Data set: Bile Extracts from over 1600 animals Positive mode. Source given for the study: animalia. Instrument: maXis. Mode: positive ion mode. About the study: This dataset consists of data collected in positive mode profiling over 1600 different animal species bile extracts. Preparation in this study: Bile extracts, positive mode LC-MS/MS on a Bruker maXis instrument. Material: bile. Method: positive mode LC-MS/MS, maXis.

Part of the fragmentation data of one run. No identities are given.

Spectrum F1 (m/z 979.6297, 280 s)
m/z	Rel. Int.
426.299	999
444.310	611
462.320	296
480.330	291
427.302	279
464.283	249
337.252	202
445.307	165
481.334	114
465.289	90
463.326	80
338.256	44
482.297	43
319.241	39
466.280	37
442.291	37
428.306	37

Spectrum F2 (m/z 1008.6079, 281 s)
m/z	Rel. Int.
464.282	999
522.287	410
482.295	374
465.285	296
462.267	217
498.290	201
500.301	183
480.278	175
483.294	156
523.291	125
466.284	106
516.299	97
463.266	73
999.606	70
499.300	65
1000.602	54
501.290	51
517.304	49
481.282	49
499.274	46
504.269	45
467.287	38
480.329	35
484.282	32

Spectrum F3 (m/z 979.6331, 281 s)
m/z	Rel. Int.
426.299	999
444.310	641
462.321	400
427.302	308
480.331	276
337.251	219
464.282	191
445.311	182
463.322	111
481.334	110
338.254	51
465.284	50
428.299	50
319.240	39
482.293	30

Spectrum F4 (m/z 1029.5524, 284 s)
m/z	Rel. Int.
464.282	999
530.250	590
462.268	423
465.286	215
482.292	179
531.250	166
480.275	163
500.299	125
401.209	125
463.268	118
308.166	112
145.060	110
498.285	99
532.257	84
337.252	82
383.199	80
481.284	80
522.281	75
455.217	68
437.215	52
466.283	51
504.279	51
538.285	51
516.306	43
486.266	41
426.302	39
402.217	37
483.287	36

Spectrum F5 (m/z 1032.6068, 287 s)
m/z	Rel. Int.
464.282	999
465.286	315
482.293	270
500.304	244
462.266	213
501.307	89
480.274	87
463.270	73
466.281	73
498.292	70
483.295	62
522.286	62
532.267	49
538.280	45
337.249	39
417.337	36
403.226	34
339.268	31

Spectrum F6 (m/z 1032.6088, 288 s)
m/z	Rel. Int.
464.282	999
462.268	360
465.283	260
482.292	214
500.303	181
480.282	155
463.269	114
498.290	111
466.289	82
337.255	74
501.303	65
475.337	59
417.333	58
481.282	57
483.298	57
399.322	52
516.289	50
462.179	47
502.293	46
538.278	44
339.268	40
499.292	33

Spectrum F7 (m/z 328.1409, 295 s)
m/z	Rel. Int.
268.120	999
298.135	752
233.034	455
251.035	311
238.113	295
153.073	293
328.141	227
229.095	223
326.238	212
255.109	204
253.182	173
268.087	173
208.104	155
135.112	153
245.129	150
152.059	140
234.038	132
253.152	132
171.126	128
171.080	113
215.011	110
250.764	107
216.125	103
275.122	103
259.129	98
291.200	97
293.163	97
233.000	95

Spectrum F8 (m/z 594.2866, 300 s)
m/z	Rel. Int.
148.005	999
540.314	376
467.311	337
558.324	247
145.059	222
372.203	194
594.281	152
592.307	144
592.270	140
592.334	137
211.074	130
421.249	127
541.317	126
150.006	115
576.330	114
574.314	113
462.265	110
179.053	94
431.284	91
556.310	83
473.301	79
449.305	78
469.324	75
538.291	74
542.312	73
559.319	73
105.072	72
149.013	72

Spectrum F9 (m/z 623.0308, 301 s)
m/z	Rel. Int.
623.032	999
540.005	953
558.017	346
477.988	345
475.992	237
393.970	216
455.987	175
541.009	138
413.978	131
415.972	122
331.953	115
351.958	83
289.943	73
457.982	59
478.989	50
269.935	44
291.936	44
353.955	42
333.950	39
287.948	39
395.969	39

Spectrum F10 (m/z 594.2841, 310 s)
m/z	Rel. Int.
148.005	999
540.311	633
558.320	280
541.314	226
576.330	112
559.324	109
542.314	89
515.332	56
415.285	56
577.342	47
372.195	45
145.060	44
451.304	41
469.339	39
149.010	38
555.269	36
286.218	35
433.282	33

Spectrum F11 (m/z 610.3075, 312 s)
m/z	Rel. Int.
610.311	999
488.273	168
487.271	161
567.207	146
608.298	143
592.310	115
148.008	107
318.242	102
568.245	94
161.136	87
489.292	85
593.312	83
144.013	82
470.279	82
520.214	77
145.066	77
585.224	75
469.255	69
569.259	67
295.170	65
119.078	62
487.206	62
367.171	61
383.130	58
178.087	58
395.329	57
101.077	57
131.050	57

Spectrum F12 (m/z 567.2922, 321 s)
m/z	Rel. Int.
469.326	999
470.332	290
555.120	143
471.343	126
490.357	100
409.313	80
129.072	75
556.100	72
470.254	71
467.304	66
148.004	64
121.107	63
469.211	63
253.187	62
451.306	60
197.078	59
468.314	56
255.218	53
286.137	53
161.076	51
122.038	50
145.103	50
267.172	50
516.276	50
439.226	49
557.108	49
184.074	48
506.194	48

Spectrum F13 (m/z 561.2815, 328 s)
m/z	Rel. Int.
561.288	999
142.939	627
559.283	280
237.225	236
411.327	175
319.246	160
201.165	153
441.323	153
169.109	146
109.105	132
260.127	126
116.020	121
162.026	121
143.060	117
97.107	115
213.170	115
284.246	110
245.048	104
251.114	102
107.090	100
146.987	97
149.132	96
270.232	95
409.321	94
465.294	94
542.415	94
341.254	93
241.149	91

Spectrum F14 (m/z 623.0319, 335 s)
m/z	Rel. Int.
540.003	999
623.033	921
477.989	364
558.016	348
393.970	254
475.993	241
455.989	236
413.975	153
415.970	136
331.954	115
541.010	111
351.961	89
337.103	83
457.987	73
289.943	72
353.955	63
478.978	59
269.937	51
307.185	51
329.956	47
333.946	45
391.972	44
291.940	43
559.018	42
373.964	40
204.972	40
287.951	39
245.938	39

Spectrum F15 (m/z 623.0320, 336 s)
m/z	Rel. Int.
540.007	999
623.032	954
477.987	427
558.015	343
393.970	232
475.993	215
455.990	212
415.970	159
413.975	144
337.105	134
541.011	107
351.960	106
331.954	76
289.942	71
353.949	58
559.018	52
291.938	49
457.978	49
287.949	47
333.957	45
290.930	44
204.977	41
476.994	41
478.994	39
309.953	39
329.956	39
332.943	39
125.991	38

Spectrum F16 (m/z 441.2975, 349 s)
m/z	Rel. Int.
441.301	999
147.125	199
145.108	175
119.083	150
195.120	134
199.150	131
184.075	126
213.164	117
107.087	113
197.138	108
227.177	105
201.163	102
425.344	102
140.076	97
399.229	97
439.218	97
109.100	95
109.061	88
245.190	88
133.097	84
393.245	77
117.032	76
162.149	76
187.103	75
219.053	72
171.128	70
263.097	69
218.094	67

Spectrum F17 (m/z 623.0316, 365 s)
m/z	Rel. Int.
623.033	999
540.005	955
477.987	397
558.016	299
393.969	275
455.991	220
475.990	185
541.009	157
413.974	122
331.957	114
415.980	97
351.960	87
457.979	77
289.946	76
478.987	70
290.925	60
559.016	54
311.948	53
269.940	51
287.953	47
373.960	45
291.939	45
333.950	44
395.965	44
274.932	42
309.950	41
247.935	40
125.992	39

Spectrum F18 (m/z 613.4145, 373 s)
m/z	Rel. Int.
268.225	999
187.106	663
383.253	271
240.233	241
365.138	194
384.257	191
169.098	154
366.148	127
269.233	117
215.103	115
188.112	112
269.207	108
215.076	99
152.076	99
163.077	96
211.206	94
231.174	92
212.209	85
132.104	77
187.142	75
183.116	73
455.331	66
159.117	65
173.040	65
198.087	65
173.058	64
226.115	63
500.198	63

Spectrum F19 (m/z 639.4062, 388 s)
m/z	Rel. Int.
639.404	999
365.135	133
184.074	68
636.434	57
301.146	42
398.134	40
363.243	40
560.253	34
244.967	33
564.312	33
295.178	32
365.084	30
190.955	30
393.212	30
299.127	27
165.088	27
331.230	27
339.302	27
270.068	26

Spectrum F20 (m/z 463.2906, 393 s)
m/z	Rel. Int.
294.316	999
312.324	205
161.132	128
98.985	101
215.175	96
149.129	93
133.098	92
123.121	89
199.154	87
155.010	83
105.074	80
229.190	77
201.166	74
294.260	74
213.164	73
135.122	70
159.122	67
121.104	65
294.222	64
257.230	60
173.134	58
166.086	54
189.166	54
365.313	53
109.100	53
138.137	50
367.345	49
100.049	47

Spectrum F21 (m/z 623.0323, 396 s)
m/z	Rel. Int.
540.007	999
623.032	966
477.990	446
558.016	347
393.969	293
475.995	237
413.973	165
331.955	157
455.985	155
415.974	140
541.012	104
351.958	84
289.944	78
333.949	65
457.977	61
287.947	61
478.987	60
309.954	58
416.960	56
353.960	49
125.993	49
248.980	49
247.934	47
559.032	45
411.988	42
373.965	42
311.944	41
456.986	40

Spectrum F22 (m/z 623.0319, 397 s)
m/z	Rel. Int.
540.007	999
623.032	847
477.988	412
558.015	323
393.971	283
475.994	240
455.988	222
413.978	170
415.972	168
331.954	152
541.006	132
351.961	95
478.980	78
289.943	74
353.956	71
457.988	68
269.937	64
245.937	60
395.969	52
329.959	51
373.959	50
352.942	49
416.957	48
333.942	46
290.930	46
283.020	45
287.946	44
354.946	42

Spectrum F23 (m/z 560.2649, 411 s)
m/z	Rel. Int.
560.265	999
184.071	149
125.004	85
301.108	70
250.048	67
308.182	61
320.216	58
335.239	58
495.265	58
286.073	57
142.946	54
144.084	54
177.127	54

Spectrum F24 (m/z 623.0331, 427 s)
m/z	Rel. Int.
540.006	999
623.031	847
477.989	403
558.014	330
184.073	252
455.988	221
475.994	220
393.969	181
413.974	117
415.973	116
541.010	108
331.955	106
351.953	75
287.949	74
478.974	65
289.945	55
352.946	49
395.956	48
290.926	47
416.960	46
457.980	45
353.956	41
309.947	39
476.993	38
291.940	37
125.994	36
311.944	36
248.917	35

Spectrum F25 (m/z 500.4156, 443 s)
m/z	Rel. Int.
500.419	999
216.114	642
482.409	498
483.416	186
217.120	106
484.416	49
135.120	31
201.172	24
133.101	23
319.229	22
227.139	22
270.177	21
242.131	20
441.274	20
337.253	20

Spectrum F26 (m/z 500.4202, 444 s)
m/z	Rel. Int.
500.422	999
482.411	716
216.113	602
483.410	228
217.122	74
217.100	58
337.250	54
483.333	41
482.200	40
135.004	32
107.083	31
484.418	30
185.129	29
283.241	28
245.198	27
158.109	26
194.187	26
209.102	26
211.139	24
296.185	24
202.099	24
165.127	23

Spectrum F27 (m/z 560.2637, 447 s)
m/z	Rel. Int.
560.266	999
301.214	280
184.068	79
302.212	45
528.419	38
165.053	36
389.286	36
249.178	35
137.070	34
495.352	34
442.806	34
276.210	33

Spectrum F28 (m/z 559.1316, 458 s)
m/z	Rel. Int.
559.129	999
225.052	28
255.226	24
224.067	24
556.396	19
557.350	17
171.143	16
167.072	16
224.020	16
121.104	15
362.982	15
518.301	14
143.063	14
274.034	14

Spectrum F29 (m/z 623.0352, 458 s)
m/z	Rel. Int.
540.005	999
623.030	879
477.987	378
558.018	298
393.970	257
455.987	195
475.992	185
331.953	169
457.979	151
415.968	133
541.011	114
413.971	107
351.962	91
289.950	77
269.938	71
539.879	61
333.944	61
204.975	59
287.951	57
245.937	53
349.964	53
291.935	52
395.961	50
373.961	47
353.955	47
494.001	44
292.928	43
125.990	42

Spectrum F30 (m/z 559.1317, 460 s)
m/z	Rel. Int.
559.134	999
528.424	61
131.084	58
444.271	58
286.006	56
198.185	55
216.129	55
231.093	54
107.090	53
203.096	51

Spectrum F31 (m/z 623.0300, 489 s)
m/z	Rel. Int.
623.035	999
540.005	977
477.984	411
558.016	376
475.988	256
393.973	217
455.990	199
413.978	192
541.003	171
415.967	159
184.073	132
457.975	131
351.963	128
331.957	115
290.926	91
353.961	88
289.945	85
245.938	75
395.966	74
373.966	69
478.984	65
291.932	55
411.978	53
416.967	50
204.971	50
493.998	49
559.021	48
274.937	47

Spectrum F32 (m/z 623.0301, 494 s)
m/z	Rel. Int.
540.005	999
623.033	871
477.988	414
558.020	276
475.986	256
393.966	233
455.983	191
331.957	123
184.075	121
415.965	116
413.980	112
541.015	109
351.955	83
353.961	74
373.963	72
333.950	72
457.979	69
290.926	64
269.936	58
289.940	55
291.942	50
391.971	50
204.977	44
354.939	44
478.997	43
559.028	41
559.001	41
311.930	39

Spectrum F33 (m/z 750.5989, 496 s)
m/z	Rel. Int.
413.262	999
414.271	242
184.073	109
301.145	51
415.275	42
135.007	34

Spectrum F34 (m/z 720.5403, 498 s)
m/z	Rel. Int.
540.477	999
184.073	844
720.536	611
664.475	556
541.482	267
146.983	254
665.461	108
184.043	97
500.466	71
185.067	65
540.360	61
664.357	55
665.414	51
293.179	45
447.310	43
125.001	41
522.453	40
244.984	40
718.534	39
538.527	38
558.459	38
135.006	37
235.104	36
294.934	36
518.504	34
200.952	34
233.080	34
391.256	34

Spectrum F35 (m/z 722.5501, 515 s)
m/z	Rel. Int.
722.554	999
184.073	345
540.474	236
664.474	101
541.480	86
665.467	66
146.988	34
720.506	33
500.465	29
666.472	29
540.400	28
185.076	24
203.051	24
146.961	23
310.926	23
560.481	22
226.955	20
320.868	18
195.103	17
664.342	16
542.406	16
617.443	15
244.972	15
200.949	15
206.050	15
619.451	15
315.002	15
135.009	14

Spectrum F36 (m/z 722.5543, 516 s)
m/z	Rel. Int.
722.555	999
184.073	222
540.470	116
664.456	49
541.482	40
665.478	29
185.063	23
146.982	22
542.486	19
203.050	18
541.442	12
664.390	12
560.504	12
244.989	11
164.998	10
477.370	9
216.906	9
543.503	9
135.000	8
183.112	8
500.483	8
719.512	8
165.084	8
720.545	8
146.958	7
226.934	7
270.985	7
720.454	7

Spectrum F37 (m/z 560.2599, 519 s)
m/z	Rel. Int.
560.261	999
558.257	95
558.432	94
184.072	65
218.924	58
557.399	49
118.952	40
462.317	40
109.068	39
280.118	37
541.427	36
211.064	36
240.854	36
354.809	36
251.105	34
557.343	34

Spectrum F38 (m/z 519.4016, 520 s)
m/z	Rel. Int.
517.398	999
213.170	632
199.142	587
517.363	562
291.217	557
209.135	512
252.870	492
208.059	482
500.373	452
298.351	437
462.253	437
475.292	432
516.442	417
184.072	406
228.148	397
463.273	391
253.878	381
365.258	381
499.373	377
270.314	371
517.268	371
500.491	361
265.858	352
516.404	352
226.962	346
176.069	336
447.316	336

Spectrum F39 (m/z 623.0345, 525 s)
m/z	Rel. Int.
540.008	999
623.034	734
477.989	396
558.016	272
475.995	188
455.985	185
393.971	172
541.005	129
413.974	126
331.955	123
415.972	109
478.979	79
289.944	74
292.929	72
353.963	66
457.969	61
559.020	57
351.964	55
311.940	54
354.933	49
125.996	48
373.964	46
476.985	46
274.928	45
290.930	44
333.954	43
287.948	42
288.932	39

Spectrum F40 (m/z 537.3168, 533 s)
m/z	Rel. Int.
469.327	999
329.175	412
470.334	270
148.006	238
189.016	192
535.400	108
469.251	107
413.272	105
470.294	92
200.955	83
330.175	80
502.261	77
471.332	59
484.269	59
470.248	52
329.101	50
171.007	46
319.243	45
282.279	43
395.231	42
460.425	42
330.118	40
343.313	38
484.237	38
196.049	37
296.883	37
411.263	37
411.309	37

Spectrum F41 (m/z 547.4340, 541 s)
m/z	Rel. Int.
547.439	999
545.456	538
298.345	293
226.958	264
545.379	258
158.964	202
222.059	196
218.921	106
159.125	105
207.032	102
211.015	102
191.073	92
545.292	92
511.371	89
179.093	88
494.390	88

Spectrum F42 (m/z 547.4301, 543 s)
m/z	Rel. Int.
547.433	999
545.450	630
216.930	223
298.340	198
135.004	146
195.087	96
186.901	95
270.971	95
296.906	92
501.383	91
501.466	90
544.346	85
307.244	84
223.061	80
184.880	79
195.115	79
203.170	77

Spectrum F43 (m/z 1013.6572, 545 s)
m/z	Rel. Int.
722.553	999
723.559	609
1013.655	360
226.951	252
722.442	170
724.578	117
158.966	108
362.917	108
336.925	92
296.876	80
724.538	80
563.424	74
720.540	70
200.963	66
294.932	63
477.147	63
652.447	61
672.294	60
323.185	59
382.862	58
969.670	58
454.900	57
969.521	57
162.046	55
253.113	55
472.911	55
434.790	54
694.155	54

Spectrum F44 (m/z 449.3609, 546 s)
m/z	Rel. Int.
149.026	999
449.359	252
150.033	114
447.377	105
447.286	78
107.967	77
250.226	62
153.078	55

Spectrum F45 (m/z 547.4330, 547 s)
m/z	Rel. Int.
547.435	999
545.450	983
544.450	136
298.341	125
545.318	116
473.420	114
102.121	113
135.006	113
208.898	98
222.052	90
447.379	90
175.946	88
216.927	88
489.381	88
403.343	83
475.339	81
431.245	80
239.169	79
413.342	77
134.989	75

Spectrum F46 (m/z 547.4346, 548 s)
m/z	Rel. Int.
547.437	999
545.457	743
270.240	96
291.198	76
298.356	75
515.378	66
360.263	65
545.301	61
109.103	57
430.379	53
279.170	49
435.342	49
497.400	49

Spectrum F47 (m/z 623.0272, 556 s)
m/z	Rel. Int.
540.001	999
623.022	634
477.988	500
455.985	321
558.015	305
475.996	279
413.979	277
393.971	257
351.964	136
619.504	132
621.464	130
541.019	119
415.975	111
391.965	102
373.951	96
619.474	96
204.978	96
352.952	87
226.956	83
216.927	80
331.947	78
539.930	78
620.469	76
168.002	69
181.084	68
519.402	65
556.300	65
555.291	64

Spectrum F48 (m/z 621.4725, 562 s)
m/z	Rel. Int.
540.004	999
619.487	423
477.983	289
621.482	279
393.961	241
158.965	201
455.989	195
413.983	175
541.026	172
475.983	169
558.007	156
331.955	155
415.952	152
618.476	150
619.424	147
555.278	140
353.953	124
209.100	119
540.995	119
478.986	97
539.909	97
457.968	90
618.431	84
351.976	83
560.500	83
216.923	78
351.942	74
204.967	72

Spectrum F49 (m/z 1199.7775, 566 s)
m/z	Rel. Int.
1199.783	999
1197.729	74
226.931	65
352.882	57
338.962	55
506.792	54
583.476	48
663.977	48

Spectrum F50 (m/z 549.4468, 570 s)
m/z	Rel. Int.
549.449	999
547.427	637
546.458	455
158.964	424
183.057	400
218.911	400
546.427	380
298.344	342
547.365	322
226.952	304
546.401	294
296.298	253
435.371	246
142.940	233

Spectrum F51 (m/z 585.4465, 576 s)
m/z	Rel. Int.
585.443	999
226.951	142
175.955	76
314.992	67
176.069	61
529.374	57
158.964	56
135.005	53
243.939	49
184.879	48
583.505	45
583.431	45
226.922	43
200.958	41
528.388	39
546.392	32
